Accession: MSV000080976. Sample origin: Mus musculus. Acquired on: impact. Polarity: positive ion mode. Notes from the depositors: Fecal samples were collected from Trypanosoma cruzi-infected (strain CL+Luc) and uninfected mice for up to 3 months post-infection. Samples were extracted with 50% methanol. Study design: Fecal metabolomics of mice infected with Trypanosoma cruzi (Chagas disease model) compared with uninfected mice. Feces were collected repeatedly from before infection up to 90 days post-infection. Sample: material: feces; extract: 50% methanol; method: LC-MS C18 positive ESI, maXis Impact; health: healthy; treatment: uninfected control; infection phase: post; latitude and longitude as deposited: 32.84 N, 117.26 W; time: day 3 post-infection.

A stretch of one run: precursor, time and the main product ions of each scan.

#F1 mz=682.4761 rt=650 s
682.4675 = 100 / 678.9533 = 4 / 680.9750 = 2 / 680.7184 = 2 / 679.4532 = 2 / 680.4655 = 2 / 621.4241 = 1 / 679.2030 = 1 / 563.3735 = 1 / 389.2542 = 1 / 402.2629 = 1 / 447.2944 = 1 / 505.3316 = 1 / 679.7029 = 1 / 666.4492 = 1 / 460.3032 = 1 / 373.2403 = 1 / 431.2847 = 1 / 438.2876 = 1 / 409.2682 = 1 / 433.2769 = 1 / 518.3452 = 1 / 108.0911 = 1 / 491.3223 = 1 / 678.6959 = 1 / 547.3635 = 1 / 607.4045 = 1 / 186.1266 = 1 / 489.3229 = 1 / 233.1785 = 1 / 175.1366 = 1

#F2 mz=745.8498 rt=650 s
745.8416 = 100 / 697.1388 = 3 / 726.4868 = 2 / 696.8091 = 2 / 726.1546 = 2 / 743.5131 = 2 / 725.9780 = 1 / 704.2200 = 1 / 697.4874 = 1 / 380.2448 = 1 / 725.2419 = 1 / 117.0955 = 1 / 682.1457 = 1 / 697.8121 = 1 / 725.7335 = 1 / 726.8312 = 1 / 467.3158 = 1 / 526.3431 = 1 / 424.2758 = 1 / 742.8176 = 1 / 704.4608 = 1 / 402.2628 = 1 / 742.1155 = 1 / 496.3390 = 1 / 497.3300 = 1 / 621.4313 = 1 / 99.0854 = 1 / 743.1658 = 1 / 726.2321 = 1

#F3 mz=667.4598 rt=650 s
667.4553 = 100 / 648.1110 = 11 / 648.4453 = 10 / 663.7877 = 6 / 648.7839 = 5 / 664.1248 = 3 / 649.1164 = 2 / 447.2891 = 2 / 505.3390 = 2 / 438.2917 = 2 / 117.0953 = 2 / 389.2467 = 2 / 409.2790 = 2 / 621.4131 = 2 / 664.4542 = 1 / 496.3329 = 1 / 351.2245 = 1 / 87.0491 = 1 / 554.3724 = 1 / 115.0800 = 1 / 563.3922 = 1 / 467.8148 = 1 / 233.1763 = 1 / 622.4273 = 1

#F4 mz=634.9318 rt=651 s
634.9233 = 100 / 633.4300 = 7 / 389.2500 = 5 / 117.0957 = 4 / 505.3372 = 4 / 447.2959 = 3 / 175.1418 = 3 / 621.4213 = 3 / 157.1266 = 3 / 439.2807 = 3 / 108.0925 = 2 / 89.0638 = 2 / 633.3686 = 2 / 195.1503 = 2 / 233.1792 = 2 / 533.8579 = 2 / 432.2644 = 2 / 475.8067 = 2 / 482.3281 = 2 / 526.3641 = 2 / 562.8738 = 2 / 403.2568 = 2 / 632.7710 = 2 / 631.4275 = 2 / 115.0783 = 2 / 632.9504 = 2

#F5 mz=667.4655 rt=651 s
667.4564 = 100 / 648.4417 = 6 / 648.1100 = 6 / 648.7762 = 4 / 447.2968 = 2 / 664.1229 = 2 / 525.3491 = 2 / 409.2679 = 2 / 438.2869 = 2 / 505.3343 = 2 / 663.7886 = 2 / 621.4208 = 2 / 389.2525 = 2 / 380.2486 = 2 / 496.3262 = 1 / 649.1154 = 1 / 117.0956 = 1 / 351.2280 = 1 / 371.2409 = 1 / 409.7759 = 1 / 525.8517 = 1 / 664.4428 = 1

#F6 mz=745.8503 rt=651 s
745.8409 = 100 / 697.1373 = 1 / 697.4853 = 1 / 526.3457 = 1 / 389.2491 = 1 / 696.8084 = 1 / 726.4990 = 1 / 725.4911 = 1 / 438.2928 = 1 / 157.1254 = 1 / 410.2621 = 1 / 563.3830 = 1 / 621.4135 = 1 / 738.5092 = 1 / 726.1572 = 1 / 380.2518 = 1 / 737.5073 = 1 / 117.0945 = 1 / 468.3007 = 1 / 742.4957 = 1 / 505.3342 = 1 / 704.2130 = 1 / 115.0796 = 1 / 475.3033 = 1 / 157.1050 = 1 / 725.2456 = 1 / 175.1340 = 1 / 743.5050 = 1 / 497.3177 = 1 / 417.2604 = 1 / 697.8218 = 1 / 391.2297 = 1 / 402.2628 = 1

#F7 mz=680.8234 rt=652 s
677.7091 = 100 / 677.9617 = 72 / 677.4600 = 57 / 678.4540 = 39 / 678.2109 = 37 / 678.7015 = 27 / 678.9519 = 16 / 447.2927 = 12 / 678.1331 = 10 / 677.7938 = 9 / 505.3374 = 9 / 679.2020 = 9 / 402.2619 = 8 / 117.0950 = 8 / 438.2888 = 8 / 380.2491 = 7 / 433.2775 = 7 / 491.3152 = 7 / 389.2524 = 6 / 409.2663 = 6 / 460.3046 = 6 / 665.4492 = 6 / 621.4225 = 6 / 518.3447 = 6 / 438.7842 = 5

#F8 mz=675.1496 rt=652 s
438.2898 = 100 / 409.2682 = 81 / 389.2572 = 79 / 489.3209 = 77 / 431.2829 = 69 / 447.2944 = 66 / 467.3084 = 63 / 402.2617 = 56 / 460.3059 = 55 / 496.3325 = 54 / 117.0950 = 54 / 518.3530 = 54 / 175.1368 = 53 / 505.3345 = 48 / 433.2799 = 47 / 380.2493 = 46 / 409.7721 = 46 / 344.2181 = 43 / 607.4111 = 43 / 621.4265 = 42 / 186.1277 = 42 / 525.3571 = 41 / 438.7911 = 35 / 375.2413 = 34 / 460.8029 = 33 / 547.3614 = 32 / 563.3719 = 31 / 467.8126 = 31 / 489.8208 = 30 / 439.2916 = 29 / 431.7891 = 28 / 233.1775 = 28 / 215.1478 = 27 / 519.3492 = 26 / 525.8505 = 26 / 549.3565 = 26

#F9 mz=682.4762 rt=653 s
682.4670 = 100 / 680.4651 = 1 / 679.4590 = 1 / 447.2941 = 1 / 680.7192 = 1 / 431.2834 = 1 / 467.3115 = 1 / 389.2516 = 1 / 680.9673 = 1 / 402.2606 = 1 / 665.4486 = 1 / 409.2680 = 1 / 621.4235 = 1 / 438.2903 = 1 / 380.2474 = 1 / 563.3741 = 1 / 433.2786 = 1 / 678.9480 = 1 / 351.2294 = 1 / 549.3637 = 1 / 489.3215 = 1 / 607.4088 = 1 / 505.3323 = 1

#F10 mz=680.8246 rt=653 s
677.7117 = 100 / 677.9598 = 80 / 677.4568 = 70 / 678.2102 = 44 / 678.4532 = 40 / 678.7020 = 30 / 678.9536 = 15 / 679.2051 = 14 / 389.2545 = 13 / 409.2697 = 13 / 467.3101 = 13 / 677.7977 = 12 / 621.4233 = 11 / 518.3448 = 11 / 563.3731 = 11 / 447.2935 = 11 / 505.3343 = 10 / 665.4442 = 10 / 460.3018 = 10 / 489.3207 = 9 / 433.2763 = 9 / 402.2596 = 8 / 438.2908 = 8 / 175.1372 = 8 / 549.3597 = 8

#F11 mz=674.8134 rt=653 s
431.2838 = 100 / 402.2612 = 89 / 489.3245 = 83 / 671.4465 = 72 / 438.2900 = 71 / 409.2707 = 68 / 380.2480 = 67 / 460.3029 = 63 / 402.7620 = 56 / 433.2760 = 55 / 671.6952 = 55 / 117.0952 = 55 / 389.2533 = 53 / 467.3118 = 52 / 460.8053 = 49 / 525.3504 = 49 / 431.7865 = 47 / 489.8271 = 46 / 496.3355 = 45 / 671.1932 = 42 / 351.2273 = 41 / 467.8104 = 41 / 409.7712 = 41 / 175.1358 = 39 / 344.2172 = 39 / 648.4460 = 37 / 447.2928 = 37 / 621.4227 = 37 / 671.9431 = 36 / 373.7424 = 35 / 438.7903 = 35 / 373.2406 = 34 / 547.3723 = 34 / 491.3224 = 31 / 518.3518 = 31 / 429.2880 = 31

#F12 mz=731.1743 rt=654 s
731.1661 = 100 / 682.4653 = 3 / 682.1398 = 2 / 711.8230 = 2 / 682.7982 = 2 / 711.4818 = 1 / 712.1553 = 1 / 714.2357 = 1 / 715.2229 = 1 / 417.2697 = 1 / 99.0845 = 1 / 409.2680 = 1 / 693.7195 = 1 / 728.2446 = 1 / 438.2935 = 1 / 621.4181 = 1 / 563.3777 = 1 / 683.1337 = 1 / 728.1673 = 1 / 728.4974 = 1 / 447.3019 = 1 / 467.3123 = 1 / 728.8440 = 1 / 233.1767 = 1 / 504.3242 = 1 / 505.3367 = 1 / 727.8283 = 1 / 714.4873 = 1 / 482.3130 = 1 / 518.8458 = 1 / 533.3436 = 1 / 591.4036 = 1 / 709.4810 = 1 / 714.7296 = 1 / 157.1089 = 1

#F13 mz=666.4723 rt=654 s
663.4534 = 100 / 663.1198 = 88 / 447.2960 = 52 / 467.3092 = 43 / 563.3757 = 41 / 662.7892 = 41 / 438.2883 = 37 / 621.4167 = 37 / 389.2516 = 36 / 505.3362 = 34 / 409.2713 = 33 / 117.0962 = 32 / 380.2507 = 31 / 664.1246 = 28 / 175.1378 = 27 / 496.3336 = 27 / 648.4512 = 27 / 663.7904 = 26 / 313.1998 = 25 / 662.9451 = 23 / 525.3553 = 22 / 351.2306 = 20 / 438.7923 = 19

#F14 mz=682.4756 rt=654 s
682.4675 = 100 / 680.7196 = 1 / 431.2799 = 1 / 680.9705 = 1 / 409.2699 = 1 / 679.4584 = 1 / 402.2627 = 1 / 680.4639 = 1 / 491.3214 = 1 / 447.2920 = 1 / 621.4228 = 1 / 380.2480 = 1 / 665.4429 = 1 / 117.0944 = 1 / 505.3346 = 1 / 438.2921 = 1 / 460.3040 = 1 / 373.2421 = 1 / 496.3314 = 1 / 489.3246 = 1 / 467.3138 = 1

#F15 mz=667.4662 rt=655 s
667.4574 = 100 / 447.2941 = 2 / 409.2693 = 1 / 438.2911 = 1 / 467.3112 = 1 / 389.2546 = 1 / 621.4247 = 1 / 380.2508 = 1 / 505.3379 = 1 / 563.3786 = 1 / 496.3304 = 1 / 117.0955 = 1 / 438.7934 = 1 / 313.2031 = 1 / 622.4238 = 1 / 351.2274 = 1 / 233.1780 = 1 / 467.8095 = 1 / 525.3542 = 1

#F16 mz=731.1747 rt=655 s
731.1658 = 100 / 682.4618 = 2 / 682.1349 = 1 / 682.7977 = 1 / 714.2440 = 1 / 475.3142 = 1 / 447.2956 = 1 / 438.2892 = 1 / 679.4610 = 1 / 563.3708 = 1 / 711.8181 = 1 / 727.4909 = 1 / 175.1367 = 1 / 667.4470 = 1 / 491.3202 = 1 / 540.3542 = 1 / 467.3106 = 1 / 714.7278 = 1 / 714.4849 = 1 / 351.2277 = 1 / 117.0951 = 1 / 446.2835 = 1 / 607.4050 = 1 / 99.0844 = 1 / 591.3973 = 1 / 409.2749 = 1 / 505.3339 = 1

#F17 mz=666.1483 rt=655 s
663.1190 = 100 / 663.4567 = 100 / 621.4198 = 99 / 438.2871 = 92 / 447.2948 = 92 / 389.2513 = 90 / 467.3121 = 83 / 662.7910 = 78 / 409.2676 = 66 / 117.0952 = 61 / 496.3342 = 61 / 505.3382 = 59 / 409.7714 = 49 / 663.7907 = 46 / 380.2466 = 46 / 563.3760 = 46 / 467.8140 = 45 / 554.3773 = 44 / 331.2117 = 43 / 662.9568 = 43 / 525.3525 = 43 / 313.2007 = 42 / 351.2267 = 42 / 662.7047 = 41 / 175.1354 = 40

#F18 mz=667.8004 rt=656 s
667.7911 = 100 / 467.3128 = 1 / 409.2678 = 1 / 447.2947 = 1 / 505.3343 = 1 / 438.2900 = 1 / 621.4196 = 1 / 389.2521 = 1 / 117.0953 = 1 / 563.3743 = 1 / 380.2497 = 1 / 496.3322 = 1 / 467.8104 = 1 / 525.3527 = 1 / 313.2024 = 1 / 175.1363 = 1 / 409.7726 = 1

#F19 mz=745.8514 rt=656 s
745.8411 = 100 / 731.1653 = 1 / 584.3850 = 1 / 410.2585 = 1 / 468.3025 = 1 / 737.4911 = 1 / 682.1331 = 1 / 526.3443 = 1 / 730.8361 = 1 / 409.2703 = 1 / 439.2780 = 1 / 447.2908 = 1 / 563.3742 = 1 / 380.2461 = 1 / 117.0942 = 1 / 667.7863 = 1 / 467.3053 = 1 / 468.8020 = 1 / 391.2298 = 1 / 584.8856 = 1 / 389.2545 = 1 / 739.4929 = 1 / 554.8668 = 1 / 555.3672 = 1 / 621.4220 = 1

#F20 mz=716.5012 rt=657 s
714.2350 = 100 / 714.4823 = 77 / 713.9816 = 64 / 714.7321 = 50 / 714.9769 = 39 / 667.7880 = 26 / 697.1398 = 21 / 696.8090 = 17 / 668.1226 = 12 / 667.4571 = 11 / 697.4810 = 10 / 713.8200 = 8 / 668.4602 = 8 / 395.2512 = 7 / 563.3731 = 6 / 713.4936 = 6 / 697.8126 = 6 / 373.2419 = 6 / 86.1009 = 5 / 714.1530 = 5 / 438.2846 = 5 / 712.8234 = 5 / 714.6090 = 5 / 505.3404 = 5 / 453.2937 = 5 / 186.1290 = 5 / 622.4175 = 5 / 402.7682 = 5 / 482.3137 = 5

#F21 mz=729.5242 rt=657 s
726.4868 = 100 / 726.8293 = 66 / 726.1497 = 62 / 725.8160 = 52 / 682.4690 = 38 / 505.3369 = 36 / 727.1647 = 33 / 405.2466 = 33 / 725.7372 = 32 / 447.2906 = 31 / 726.2363 = 31 / 475.3059 = 31 / 409.2739 = 29 / 446.2888 = 29 / 679.4628 = 27 / 563.3757 = 26 / 467.3086 = 25 / 389.2511 = 24 / 726.7317 = 24 / 668.1248 = 23 / 682.1265 = 22 / 373.2371 = 22 / 438.2903 = 22 / 725.9922 = 21 / 727.4966 = 20 / 417.2657 = 20 / 496.3282 = 20 / 533.3458 = 19 / 682.8019 = 19

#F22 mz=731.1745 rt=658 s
731.1658 = 100 / 475.3064 = 1 / 446.2897 = 1 / 504.3322 = 1 / 505.3393 = 1 / 447.2937 = 1 / 591.3926 = 1 / 533.3504 = 1 / 621.4234 = 1 / 117.0959 = 1 / 563.3752 = 1 / 409.2679 = 1 / 417.2656 = 1 / 562.3676 = 1 / 388.2433 = 1 / 405.2474 = 1 / 679.4597 = 1 / 438.2869 = 1 / 99.0839 = 1

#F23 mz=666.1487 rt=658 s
447.2947 = 100 / 389.2510 = 90 / 505.3368 = 84 / 409.2696 = 84 / 621.4172 = 84 / 438.2917 = 78 / 467.3113 = 78 / 496.3287 = 68 / 563.3785 = 63 / 663.4492 = 54 / 380.2498 = 51 / 525.3533 = 50 / 117.0945 = 45 / 175.1368 = 41 / 438.7911 = 40 / 525.8545 = 38 / 622.4259 = 36 / 371.2380 = 36 / 663.1212 = 35 / 409.7688 = 35 / 554.3755 = 33 / 583.3955 = 33 / 351.2318 = 29 / 467.8135 = 29

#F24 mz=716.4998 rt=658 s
716.4901 = 100 / 714.4854 = 9 / 714.2326 = 9 / 713.9813 = 6 / 714.7331 = 5 / 714.9839 = 4 / 667.7929 = 2 / 668.1244 = 2 / 667.4516 = 1 / 482.3110 = 1 / 424.2740 = 1 / 696.8025 = 1 / 505.3356 = 1 / 380.2533 = 1 / 697.1391 = 1 / 117.0970 = 1 / 525.3525 = 1 / 409.2694 = 1 / 175.1357 = 1 / 679.4647 = 1 / 621.4223 = 1 / 419.2672 = 1 / 511.3364 = 1 / 496.3280 = 1 / 467.3106 = 1 / 389.2476 = 1 / 447.2987 = 1 / 714.1531 = 1 / 540.3526 = 1

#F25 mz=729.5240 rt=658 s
726.1547 = 100 / 726.4944 = 77 / 725.8185 = 73 / 447.2984 = 48 / 725.9863 = 41 / 714.2347 = 36 / 726.8285 = 36 / 417.2642 = 35 / 389.2594 = 35 / 117.0953 = 34 / 475.3103 = 32 / 388.2411 = 32 / 726.2466 = 30 / 727.4904 = 30 / 380.2480 = 29 / 727.9937 = 29 / 409.2735 = 27 / 438.2886 = 27 / 424.2731 = 26 / 667.7960 = 26 / 405.2493 = 26 / 727.1647 = 26 / 682.1298 = 25 / 679.4686 = 25 / 621.4213 = 24 / 438.7933 = 24 / 562.3691 = 24 / 505.3318 = 23

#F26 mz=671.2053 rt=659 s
667.7915 = 100 / 668.1260 = 92 / 668.4605 = 38 / 667.4572 = 23 / 668.7945 = 16 / 669.1293 = 5 / 671.1957 = 5

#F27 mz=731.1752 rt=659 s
731.1675 = 100 / 729.4888 = 1 / 447.2974 = 1 / 117.0953 = 1 / 533.3535 = 1 / 679.4578 = 1 / 475.3085 = 1 / 438.2944 = 1 / 505.3417 = 1 / 446.7894 = 1 / 389.2549 = 1 / 504.3252 = 1 / 446.2865 = 1 / 359.2267 = 1 / 496.3327 = 1 / 186.1281 = 1 / 467.3146 = 1 / 409.2742 = 1 / 99.0849 = 1 / 716.1533 = 1 / 695.4592 = 1 / 380.2501 = 1

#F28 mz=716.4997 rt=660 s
716.4910 = 100 / 714.2334 = 6 / 714.4862 = 5 / 713.9854 = 4 / 714.7336 = 3 / 714.9813 = 2 / 453.2996 = 1 / 668.1282 = 1 / 679.4630 = 1 / 409.2716 = 1 / 667.4600 = 1 / 667.7930 = 1 / 482.3184 = 1 / 447.2967 = 1 / 395.2540 = 1 / 438.2891 = 1 / 563.3777 = 1 / 703.2326 = 1 / 467.3138 = 1 / 117.0963 = 1 / 511.3381 = 1 / 482.8174 = 1 / 380.2498 = 1 / 175.1365 = 1 / 186.1293 = 1 / 709.4735 = 1 / 424.2769 = 1 / 540.8596 = 1 / 496.3324 = 1

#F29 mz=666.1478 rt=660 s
447.2941 = 100 / 380.2486 = 87 / 409.2681 = 85 / 467.3114 = 84 / 563.3771 = 78 / 621.4150 = 77 / 496.3338 = 76 / 438.2907 = 76 / 505.3389 = 74 / 389.2534 = 71 / 525.3563 = 46 / 117.0956 = 43 / 554.3768 = 42 / 467.8136 = 40 / 175.1378 = 38 / 351.2284 = 37 / 371.2458 = 36 / 438.7919 = 36 / 331.2110 = 35 / 186.1289 = 34 / 313.2016 = 32 / 663.4501 = 31 / 496.8321 = 31

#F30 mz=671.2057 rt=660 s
667.7925 = 100 / 668.1272 = 90 / 668.4619 = 39 / 667.4576 = 24 / 668.7960 = 15 / 669.1302 = 5 / 671.1989 = 5

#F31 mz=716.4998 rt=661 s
714.2310 = 100 / 714.4839 = 70 / 713.9814 = 54 / 714.7353 = 52 / 714.9816 = 36 / 453.2932 = 22 / 482.3158 = 22 / 447.2943 = 22 / 667.7928 = 21 / 709.4714 = 18 / 540.3594 = 17 / 563.3788 = 16 / 667.4573 = 16 / 467.3098 = 16 / 361.2214 = 15 / 424.2745 = 15 / 496.3347 = 15 / 419.2597 = 15 / 438.2898 = 15 / 389.2513 = 14 / 511.3313 = 14 / 668.1224 = 13 / 505.3345 = 13 / 621.4140 = 13 / 679.4598 = 13 / 117.0964 = 11 / 366.2343 = 11 / 525.3489 = 11

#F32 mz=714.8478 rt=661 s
424.2749 = 100 / 667.7925 = 88 / 668.1271 = 75 / 711.4808 = 69 / 409.2650 = 63 / 667.4534 = 61 / 563.3792 = 57 / 453.2904 = 55 / 712.4847 = 55 / 511.3309 = 53 / 505.3311 = 52 / 424.7793 = 50 / 117.0952 = 47 / 709.4715 = 46 / 511.8329 = 43 / 467.8175 = 43 / 380.2496 = 43 / 389.2514 = 41 / 496.3324 = 41 / 419.2633 = 39 / 482.3137 = 39

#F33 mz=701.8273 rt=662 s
682.4618 = 100 / 699.4749 = 91 / 682.1317 = 88 / 699.2210 = 76 / 698.9737 = 61 / 682.8028 = 50 / 699.7300 = 49 / 682.2011 = 47 / 683.1374 = 29 / 681.9521 = 29 / 115.0796 = 24 / 389.2498 = 23 / 699.9705 = 23 / 700.2263 = 22 / 467.3121 = 21 / 132.1049 = 20 / 682.7091 = 19 / 447.2912 = 19 / 438.2903 = 18 / 117.0930 = 18 / 409.2674 = 18 / 233.1768 = 17 / 518.3482 = 17 / 433.2756 = 17 / 467.8109 = 17

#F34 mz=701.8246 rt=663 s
682.4572 = 100 / 682.1302 = 63 / 699.2217 = 59 / 699.7234 = 52 / 682.2006 = 45 / 699.9732 = 41 / 699.4730 = 40 / 682.8021 = 38 / 698.9713 = 38 / 409.2671 = 32 / 621.4155 = 30 / 233.1791 = 27 / 563.3775 = 27 / 447.2916 = 26 / 86.1008 = 24 / 117.0930 = 24 / 683.1354 = 22 / 402.2668 = 21 / 115.0781 = 20 / 518.3338 = 19

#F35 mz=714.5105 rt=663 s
482.3107 = 100 / 424.2754 = 86 / 711.4799 = 83 / 447.2917 = 83 / 467.3112 = 82 / 679.4551 = 77 / 667.7837 = 77 / 667.4508 = 68 / 505.3307 = 66 / 621.4171 = 65 / 709.4642 = 64 / 496.3307 = 59 / 511.3331 = 59 / 409.2653 = 59 / 389.2508 = 56 / 438.2861 = 56 / 395.2534 = 56 / 419.2598 = 53 / 711.8221 = 53 / 453.7974 = 51 / 117.0945 = 51 / 668.1278 = 48 / 569.3798 = 47

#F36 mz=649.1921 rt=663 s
647.4363 = 100 / 175.1369 = 45 / 645.6820 = 43 / 447.2967 = 41 / 646.1746 = 34 / 646.4556 = 33 / 467.8195 = 27 / 563.3647 = 27 / 526.3340 = 26 / 646.9625 = 26 / 432.2685 = 25 / 233.1748 = 24 / 144.0805 = 24 / 613.4068 = 23 / 388.2397 = 23 / 216.9291 = 22 / 226.9579 = 21 / 372.2396 = 21 / 409.7566 = 21

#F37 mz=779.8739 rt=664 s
731.4883 = 100 / 764.8551 = 91 / 731.1545 = 82 / 716.1460 = 79 / 716.4813 = 76 / 730.8210 = 75 / 765.5189 = 73 / 716.8198 = 68 / 667.7842 = 63 / 740.7301 = 62 / 475.3079 = 61 / 117.0955 = 58 / 667.4473 = 58 / 448.3040 = 56 / 679.4597 = 56 / 461.2986 = 52 / 731.8188 = 50 / 389.2490 = 46 / 701.4910 = 46 / 446.2778 = 45 / 380.2401 = 45 / 226.9543 = 44 / 765.1940 = 43 / 761.7714 = 40 / 519.3390 = 40 / 439.2713 = 39 / 548.3646 = 39 / 717.1509 = 39 / 767.4925 = 39 / 778.2560 = 39

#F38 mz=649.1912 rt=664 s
646.1740 = 100 / 647.4373 = 96 / 438.2832 = 74 / 645.6752 = 71 / 505.3354 = 70 / 645.9274 = 67 / 157.1237 = 61 / 467.3105 = 52 / 117.0957 = 52 / 216.9247 = 48 / 417.2656 = 44 / 433.2726 = 44 / 613.4061 = 44 / 175.1368 = 44 / 233.1761 = 42 / 425.2575 = 41 / 646.4460 = 41 / 475.3074 = 39

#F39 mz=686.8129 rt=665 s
667.4521 = 100 / 667.7861 = 99 / 668.1209 = 80 / 668.4563 = 32 / 683.4587 = 28 / 683.1343 = 27 / 670.9410 = 13 / 671.1895 = 13 / 683.8037 = 12 / 666.6973 = 10 / 671.4434 = 9 / 438.2891 = 9 / 467.3107 = 9 / 621.4078 = 9 / 563.3754 = 7 / 186.1253 = 7 / 409.2629 = 6 / 671.9390 = 6 / 667.3851 = 6 / 683.2080 = 6 / 682.7843 = 6 / 389.2391 = 5 / 666.9527 = 5 / 679.4543 = 5 / 496.3298 = 5 / 671.6768 = 5 / 684.4651 = 5 / 175.1317 = 5

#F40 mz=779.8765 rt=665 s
716.1467 = 100 / 716.4898 = 100 / 716.8174 = 75 / 764.8440 = 73 / 701.8036 = 70 / 668.1255 = 69 / 374.2348 = 63 / 667.4435 = 57 / 667.7778 = 56 / 467.3029 = 51 / 635.4079 = 48 / 731.4942 = 47 / 525.3481 = 42 / 731.1570 = 42 / 432.2570 = 42 / 731.8160 = 41 / 461.3123 = 40 / 548.3530 = 39 / 475.3013 = 39 / 409.7733 = 38 / 490.3105 = 38 / 395.2562 = 37 / 723.4771 = 36 / 410.2610 = 36 / 133.0905 = 36 / 497.3217 = 35 / 776.8733 = 35 / 402.2619 = 34 / 497.8150 = 34
